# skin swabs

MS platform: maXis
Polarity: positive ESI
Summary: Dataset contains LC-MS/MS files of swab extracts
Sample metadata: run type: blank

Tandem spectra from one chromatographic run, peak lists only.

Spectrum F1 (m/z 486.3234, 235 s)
m/z  INTENSITY
87.042  25
117.050  25
117.101  28
133.085  30
203.133  30
206.156  36
228.128  31
262.103  27
263.145  29
275.093  26
301.139  25
311.199  57
399.178  31
407.093  30
467.274  29
469.299  51
470.314  24
486.329  100

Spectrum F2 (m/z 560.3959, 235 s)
m/z  INTENSITY
101.062  7
103.078  10
147.102  8
205.147  4
249.163  5
250.191  4
307.218  8
321.232  6
409.285  5
434.938  4
485.326  4
525.935  4
542.268  4
543.375  43
544.379  9
557.257  6
558.394  7
560.400  100

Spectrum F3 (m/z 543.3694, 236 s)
m/z  INTENSITY
135.091  50
147.098  81
189.115  100
205.149  41
219.149  43
224.160  55
249.167  48
264.173  37
277.062  37
307.213  64
371.178  42
433.469  41
434.342  47
436.123  45
461.156  57
465.947  42
526.352  47
541.345  47

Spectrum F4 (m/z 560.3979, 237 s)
m/z  INTENSITY
89.058  9
147.102  17
191.122  8
204.134  7
228.119  11
249.167  14
263.186  12
305.230  7
307.206  7
310.918  7
317.181  9
409.286  7
415.718  10
543.382  44
544.376  17
558.292  8
558.387  15
560.398  100

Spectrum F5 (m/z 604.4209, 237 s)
m/z  INTENSITY
89.062  29
101.063  25
103.079  40
133.080  32
144.100  29
147.102  72
161.113  25
228.126  34
247.168  31
311.191  25
325.235  28
416.092  25
419.265  33
426.715  25
439.180  27
517.770  35
585.365  33
587.401  100

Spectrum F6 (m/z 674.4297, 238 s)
m/z  INTENSITY
89.056  13
133.084  47
215.126  100
216.129  19
221.140  17
228.118  13
259.152  19
303.176  19
327.220  13
347.196  13
435.262  13
471.109  12
523.322  15
587.377  14
655.381  61
656.391  14
660.561  13
674.425  40

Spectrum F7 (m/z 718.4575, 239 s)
m/z  INTENSITY
131.069  18
133.092  26
169.063  26
177.106  23
179.023  19
228.120  19
253.161  18
258.035  20
280.926  20
315.190  18
349.194  17
378.249  23
462.309  18
580.085  22
654.374  18
702.523  20
710.835  21
718.459  100

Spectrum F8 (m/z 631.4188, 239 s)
m/z  INTENSITY
133.086  53
147.103  39
159.104  33
177.111  42
180.132  35
191.127  77
205.145  39
241.110  28
247.161  29
259.155  34
284.035  36
307.207  48
351.239  44
370.245  29
393.201  27
616.293  33
629.352  36
631.425  100

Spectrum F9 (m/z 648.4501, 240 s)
m/z  INTENSITY
103.039  7
103.076  13
131.075  8
161.119  7
184.924  7
205.144  7
232.106  6
249.170  5
300.129  5
416.695  8
479.238  5
481.298  6
605.193  8
631.427  8
632.425  9
632.466  7
645.317  5
648.453  100

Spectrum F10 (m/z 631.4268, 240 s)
m/z  INTENSITY
89.061  42
103.075  61
119.072  36
143.113  35
145.119  33
147.102  100
191.127  53
247.151  33
264.191  54
277.197  32
307.221  36
351.241  57
413.280  43
453.305  44
461.922  38
616.298  96
629.162  38
631.418  43

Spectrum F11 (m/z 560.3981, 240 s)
m/z  INTENSITY
103.076  47
117.993  63
131.075  84
140.065  72
219.124  100
228.115  57
237.141  55
251.154  63
293.213  69
309.214  56
311.941  74
350.665  53
373.217  54
376.120  55
390.056  54
398.978  48
483.756  54
539.350  64

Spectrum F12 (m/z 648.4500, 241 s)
m/z  INTENSITY
89.062  8
103.036  6
103.069  8
131.074  7
133.094  6
147.103  19
190.126  7
193.047  6
279.179  7
382.270  6
427.117  6
466.769  8
472.124  6
631.428  26
632.426  10
640.342  7
646.422  7
648.452  100

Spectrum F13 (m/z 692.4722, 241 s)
m/z  INTENSITY
133.082  7
147.098  12
191.128  8
280.189  6
306.195  5
324.161  5
395.264  6
409.874  5
439.284  5
610.332  6
652.893  5
675.468  18
676.453  5
689.459  6
689.545  8
690.362  7
690.406  5
692.480  100

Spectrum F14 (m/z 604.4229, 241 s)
m/z  INTENSITY
103.074  27
117.059  25
133.087  33
147.102  32
205.151  29
207.095  28
209.122  24
264.091  21
306.168  20
380.238  20
529.048  25
543.043  32
554.236  21
597.328  29
598.892  26
602.320  20
602.402  52
604.423  100

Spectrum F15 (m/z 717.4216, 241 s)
m/z  INTENSITY
89.058  47
133.085  59
197.121  25
215.128  100
221.122  37
241.156  40
253.155  27
308.143  35
384.215  36
391.238  27
405.212  28
567.338  27
661.442  26
682.423  24
699.424  44
714.395  25
715.686  29
717.428  39

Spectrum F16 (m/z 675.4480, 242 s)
m/z  INTENSITY
101.055  51
103.073  83
103.114  50
131.111  54
133.087  99
156.133  51
201.146  100
205.147  86
221.139  52
229.122  49
235.160  57
292.074  57
351.241  72
483.310  49
484.328  51
496.262  74
563.793  80
631.427  57

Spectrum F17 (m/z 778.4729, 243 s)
m/z  INTENSITY
125.092  4
133.089  6
177.116  4
215.129  57
216.135  7
241.139  8
259.159  7
303.163  4
347.202  6
348.204  5
354.220  5
426.097  5
435.272  4
743.441  8
761.454  14
762.437  8
774.701  7
778.480  100

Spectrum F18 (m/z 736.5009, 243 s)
m/z  INTENSITY
133.086  11
148.109  11
215.126  11
226.122  9
339.171  8
467.112  9
482.214  10
488.032  8
568.038  9
647.063  9
697.164  9
713.432  10
717.433  8
719.456  10
719.489  9
734.453  27
734.872  8
736.501  100

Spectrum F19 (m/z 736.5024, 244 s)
m/z  INTENSITY
83.020  6
89.061  6
101.062  6
105.031  8
117.093  7
175.054  6
177.111  8
305.080  8
389.274  7
409.275  8
439.193  6
481.037  6
719.496  11
720.462  7
732.795  6
733.433  6
734.503  9
736.504  100

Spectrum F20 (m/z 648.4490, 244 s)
m/z  INTENSITY
115.076  22
266.171  26
346.161  18
353.989  20
409.287  18
452.212  22
497.006  20
510.566  20
541.028  20
573.383  24
589.140  19
617.382  19
630.373  17
646.298  19
646.345  35
646.403  32
646.427  34
648.442  100

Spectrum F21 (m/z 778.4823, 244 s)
m/z  INTENSITY
143.106  43
205.138  45
215.125  57
301.142  39
340.412  40
343.174  50
351.237  44
381.427  51
395.264  35
401.160  37
421.022  52
425.931  39
469.110  48
511.263  47
538.953  59
651.822  38
742.316  38
778.484  100

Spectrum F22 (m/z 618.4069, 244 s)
m/z  INTENSITY
185.045  72
193.051  53
205.109  53
207.955  68
233.142  52
278.195  96
279.205  100
280.076  56
327.177  60
343.194  64
349.200  60
391.197  67
429.191  56
459.214  63
475.996  62
496.138  67
592.060  69
616.388  71

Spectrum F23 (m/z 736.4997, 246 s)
m/z  INTENSITY
88.045  14
101.060  12
133.095  13
235.149  11
295.082  14
360.158  13
367.225  12
371.182  18
373.197  11
381.247  13
391.217  14
437.192  12
473.052  12
491.083  13
638.824  12
719.475  12
734.500  32
736.506  100

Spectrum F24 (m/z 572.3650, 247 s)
m/z  INTENSITY
175.094  14
229.138  31
235.058  14
238.083  17
274.178  16
275.173  17
278.192  17
306.201  20
318.206  24
361.217  18
430.877  15
493.313  15
507.358  15
521.027  15
536.670  24
537.324  16
555.347  40
572.367  100

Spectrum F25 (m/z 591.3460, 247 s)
m/z  INTENSITY
178.081  11
199.131  11
228.119  11
234.140  13
278.192  100
279.193  26
297.222  10
353.284  11
383.214  10
386.998  12
390.066  11
449.229  10
455.918  11
509.986  10
535.357  10
540.325  11
563.840  11
588.368  10

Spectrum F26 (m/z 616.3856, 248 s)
m/z  INTENSITY
188.919  11
199.174  12
215.135  15
228.122  14
229.144  100
235.152  11
243.118  11
255.162  8
273.170  11
368.716  10
474.160  9
515.206  11
556.950  8
574.344  9
581.336  9
599.382  33
599.521  9
614.441  9

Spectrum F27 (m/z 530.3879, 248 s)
m/z  INTENSITY
103.075  74
104.078  36
131.066  31
147.105  27
165.092  31
169.123  26
219.162  39
220.064  42
220.162  35
274.171  30
373.691  29
508.757  25
513.366  94
514.362  41
517.258  28
521.269  26
528.375  27
530.395  100

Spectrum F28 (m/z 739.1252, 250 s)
m/z  INTENSITY
159.084  18
177.112  14
193.045  18
237.092  14
361.195  15
376.221  11
378.122  14
381.057  100
382.060  27
383.090  11
403.181  18
407.206  10
416.223  19
422.095  12
425.094  10
633.936  11
683.436  11
737.484  17

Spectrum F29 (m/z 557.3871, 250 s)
m/z  INTENSITY
103.078  100
104.075  49
161.113  70
197.080  35
205.140  35
208.098  33
219.157  75
245.085  39
264.195  41
277.196  57
299.202  75
309.004  35
315.201  32
334.208  48
374.665  36
379.271  39
415.242  33
522.370  41

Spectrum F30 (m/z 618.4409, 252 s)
m/z  INTENSITY
101.057  8
117.058  10
145.086  10
161.120  12
174.119  7
205.144  23
227.922  11
233.181  9
245.941  8
273.181  8
312.140  8
368.969  8
540.001  10
601.408  31
602.416  9
602.447  8
616.338  9
618.440  100
